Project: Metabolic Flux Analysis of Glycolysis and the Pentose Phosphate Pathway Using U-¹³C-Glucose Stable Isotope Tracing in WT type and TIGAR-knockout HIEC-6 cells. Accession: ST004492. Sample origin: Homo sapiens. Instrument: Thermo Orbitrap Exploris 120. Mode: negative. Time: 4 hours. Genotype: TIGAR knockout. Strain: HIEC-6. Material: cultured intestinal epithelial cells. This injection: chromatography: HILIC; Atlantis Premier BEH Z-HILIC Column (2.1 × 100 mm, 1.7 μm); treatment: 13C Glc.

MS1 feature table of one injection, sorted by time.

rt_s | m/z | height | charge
147 | 357.9264 | 1.4e6 | 1
147 | 285.0892 | 1.2e6 | 1
147 | 453.0444 | 7.1e5 | -
147 | 188.0460 | 2.6e5 | -
147 | 380.0458 | 1.2e6 | 1
147 | 320.0248 | 6.7e5 | 1
147 | 136.8917 | 6.2e5 | -
147 | 285.9772 | 3.5e5 | -
147 | 319.0272 | 2.7e5 | -
147 | 275.0370 | 2.4e5 | -
147 | 284.1672 | 2.2e5 | -
147 | 120.0316 | 2.2e5 | -
147 | 450.1213 | 2.1e5 | -
147 | 355.0034 | 1.9e5 | -
147 | 383.0202 | 1.9e5 | -
147 | 533.1220 | 1.8e5 | -
147 | 308.0447 | 1.7e5 | -
147 | 115.9207 | 1.0e6 | -
147 | 451.1192 | 1.0e6 | 1
147 | 208.0559 | 6.2e5 | -
147 | 168.9893 | 4.2e5 | -
147 | 265.0366 | 3.7e5 | -
147 | 283.0027 | 2.9e5 | 1
147 | 236.9528 | 2.4e5 | -
147 | 379.1176 | 2.1e5 | -
147 | 460.1233 | 2.0e5 | -
148 | 100.9336 | 1.5e6 | -
148 | 212.0904 | 1.3e6 | -
148 | 449.1939 | 7.6e5 | 1
148 | 377.1227 | 5.5e5 | -
148 | 247.0260 | 2.4e5 | -
148 | 353.0783 | 2.2e5 | -
148 | 263.9542 | 2.2e5 | -
148 | 531.1968 | 2.1e5 | -
148 | 168.0122 | 2.0e5 | -
148 | 101.9338 | 1.7e5 | -
148 | 299.1379 | 1.7e5 | -
148 | 272.0990 | 1.7e5 | -
148 | 354.0761 | 1.7e6 | 1
148 | 246.0281 | 6.4e5 | 1
